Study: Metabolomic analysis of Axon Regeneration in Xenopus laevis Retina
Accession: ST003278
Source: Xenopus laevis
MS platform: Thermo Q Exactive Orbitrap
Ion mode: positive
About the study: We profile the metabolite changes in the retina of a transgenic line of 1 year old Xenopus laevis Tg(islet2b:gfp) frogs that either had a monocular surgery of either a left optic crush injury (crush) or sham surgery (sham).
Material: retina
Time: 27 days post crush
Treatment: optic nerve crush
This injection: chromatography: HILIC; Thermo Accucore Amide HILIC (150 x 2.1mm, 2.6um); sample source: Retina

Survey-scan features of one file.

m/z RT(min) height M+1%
482.4035 1.79 2.9e5 -
117.1023 1.79 2.9e5 -
703.3766 1.79 2.9e5 -
407.0487 1.79 2.9e5 -
417.2077 1.79 2.9e5 -
293.0449 1.79 2.9e5 -
421.0470 1.79 2.8e5 -
830.4999 1.79 2.8e5 -
602.2351 1.79 2.8e5 -
347.1665 1.79 2.7e5 -
638.4009 1.79 2.7e5 -
376.3562 1.79 2.7e5 -
441.1753 1.79 2.7e5 -
394.3516 1.79 2.7e5 -
254.1954 1.79 2.6e5 -
457.1316 1.79 2.6e5 -
630.2661 1.79 2.6e5 -
590.4249 1.79 2.6e5 -
408.2438 1.79 2.6e5 -
335.1296 1.79 2.5e5 -
504.3362 1.79 2.5e5 -
338.1406 1.79 2.5e5 -
502.3721 1.79 2.3e5 -
526.4299 1.79 2.3e5 -
339.1285 1.79 2.3e5 -
176.1389 1.79 2.3e5 -
408.3671 1.79 2.3e5 -
366.2841 1.79 2.3e5 -
540.4457 1.79 2.3e5 -
874.5257 1.79 2.3e5 -
176.1430 1.79 2.2e5 -
146.1172 1.91 2.2e6 7
113.1073 1.91 1.9e6 5
263.0880 1.91 1.2e6 17
79.9902 1.91 1.1e6 -
167.1538 1.91 9.8e5 11
300.3251 1.91 8.4e5 23
282.3146 1.91 8.4e5 19
337.1452 1.91 7.7e5 20
318.2911 1.91 7.1e5 23
305.1560 1.91 5.9e5 15
273.1663 1.91 5.4e5 12
217.1040 1.91 5.4e5 -
95.0606 1.91 5.1e5 -
261.1301 1.91 4.6e5 12
277.1132 1.91 4.5e5 26
69.0453 1.91 4.3e5 -
346.3092 1.91 4.0e5 27
132.1017 1.91 3.1e5 -
118.1226 1.91 3.1e5 -
331.2079 1.91 2.9e5 17
228.2679 1.91 2.9e5 -
155.1441 1.91 2.7e5 -
81.0452 1.91 2.7e5 -
87.0920 1.91 2.6e5 -
493.3119 1.91 2.6e5 26
123.0790 1.91 2.5e5 -
371.0910 1.91 2.4e5 22
141.1382 1.91 2.4e5 -
342.3355 1.91 2.3e5 -
203.1749 1.91 2.3e5 -
313.1974 1.91 2.2e5 16
597.3380 1.91 2.1e5 32
365.1561 1.91 2.0e5 15
324.1501 1.93 1.3e6 22
353.1441 1.93 1.2e6 28
360.3612 1.93 9.8e5 24
532.3827 1.93 8.7e5 30
233.2005 1.93 8.0e5 12
620.4348 1.93 6.8e5 39
488.3565 1.93 5.7e5 28
125.1072 1.93 5.6e5 8
139.1226 1.93 4.5e5 -
698.4218 1.93 4.4e5 -
349.1821 1.93 4.2e5 13
328.2318 1.93 4.1e5 16
393.2081 1.93 3.3e5 -
326.3770 1.93 3.2e5 18
444.3304 1.93 3.1e5 21
372.2579 1.93 3.0e5 -
478.2914 1.93 2.9e5 23
318.2781 1.93 2.9e5 19
118.0862 1.93 2.7e5 -
240.1797 1.93 2.7e5 -
472.3618 1.93 2.5e5 32
708.4869 1.93 2.3e5 53
146.1171 2.02 1.5e6 7
113.1073 2.02 1.1e6 7
167.1538 2.02 6.5e5 10
217.1040 2.02 4.0e5 -
132.1016 2.02 2.5e5 -
105.0424 2.12 1.6e6 4
83.0607 2.12 1.1e6 4
146.1171 2.12 8.0e5 9
113.1073 2.12 7.9e5 -
167.1538 2.12 5.0e5 10
282.3145 2.12 3.4e5 -
79.9901 2.12 3.2e5 -
217.1039 2.12 2.9e5 -
352.1812 2.14 2.2e6 21
102.0914 2.14 2.0e6 5
88.1124 2.14 1.0e6 4
324.1500 2.14 9.3e5 26
337.1451 2.14 4.9e5 24
284.2059 2.14 3.9e5 13
328.2317 2.14 3.2e5 -
273.1662 2.14 3.1e5 -
261.1299 2.14 2.8e5 -
69.0453 2.14 2.3e5 -
240.1797 2.14 2.1e5 -
87.1002 2.26 1.1e6 -
79.9902 2.26 8.8e5 -
69.0453 2.26 6.3e5 -
95.0607 2.26 6.1e5 -
81.0452 2.26 3.5e5 -
103.0949 2.26 3.4e5 -
113.1074 2.28 2.0e6 -
87.0921 2.28 3.6e5 -
284.3215 2.28 2.5e5 -
532.3826 2.38 2.2e6 33
69.0453 2.38 2.1e6 -
228.2679 2.38 2.1e6 12
118.1226 2.38 2.1e6 -
576.4087 2.38 2.1e6 42
432.2788 2.38 2.0e6 17
132.1016 2.38 1.9e6 -
141.1382 2.38 1.9e6 -
118.0862 2.38 1.9e6 -
139.1226 2.38 1.8e6 3
610.3696 2.38 1.7e6 33
566.3435 2.38 1.7e6 25
326.3770 2.38 1.6e6 22
318.2780 2.38 1.6e6 22
349.1820 2.38 1.6e6 21
620.4347 2.38 1.6e6 34
488.3565 2.38 1.6e6 23
203.1748 2.38 1.5e6 -
328.2318 2.38 1.5e6 18
331.2079 2.38 1.5e6 19
81.0451 2.38 1.4e6 -
522.3176 2.38 1.3e6 30
155.1440 2.38 1.3e6 -
240.1798 2.38 1.3e6 17
476.3049 2.38 1.3e6 29
654.3957 2.38 1.2e6 45
132.0029 2.38 1.2e6 -
196.2054 2.38 1.2e6 13
95.0606 2.38 1.2e6 -
371.0910 2.38 1.1e6 23
87.0920 2.38 1.1e6 -
215.1248 2.38 1.1e6 -
208.1173 2.38 1.1e6 -
664.4607 2.38 1.1e6 37
116.1069 2.38 1.1e6 -
493.3118 2.38 1.1e6 20
111.0917 2.38 1.1e6 -
393.2080 2.38 1.0e6 -
296.2937 2.38 1.0e6 -
342.3355 2.38 1.0e6 -
553.3119 2.38 1.0e6 24
308.2421 2.38 1.0e6 13
312.2885 2.38 1.0e6 18
314.3042 2.38 1.0e6 -
212.1486 2.38 9.9e5 -
144.9818 2.38 9.9e5 -
597.3378 2.38 9.8e5 29
365.1559 2.38 9.7e5 -
119.1178 2.38 9.3e5 -
368.4238 2.38 9.3e5 25
195.1222 2.38 9.2e5 -
313.1973 2.38 9.1e5 -
444.3303 2.38 9.0e5 19
313.3201 2.38 9.0e5 19
698.4218 2.38 9.0e5 48
321.1298 2.38 8.9e5 -
631.2990 2.38 8.6e5 43
130.1588 2.38 8.6e5 -
348.3248 2.38 8.6e5 -
372.2579 2.38 8.4e5 -
641.3639 2.38 8.4e5 26
270.2783 2.38 8.3e5 -
285.2891 2.38 8.0e5 -
277.1040 2.38 7.9e5 -
182.1899 2.38 7.8e5 22
437.2341 2.38 7.8e5 17
173.0780 2.38 7.7e5 -
242.2834 2.38 7.6e5 -
387.0858 2.38 7.6e5 22
409.1819 2.38 7.5e5 -
472.3618 2.38 7.5e5 38
153.1382 2.38 7.3e5 -
520.3309 2.38 7.3e5 18
708.4866 2.38 7.3e5 40
127.1228 2.38 7.3e5 -
495.0889 2.38 7.2e5 19
527.2728 2.38 7.2e5 37
366.2909 2.38 7.0e5 32
100.1123 2.38 6.9e5 -
587.2728 2.38 6.9e5 34
121.0161 2.38 6.8e5 -
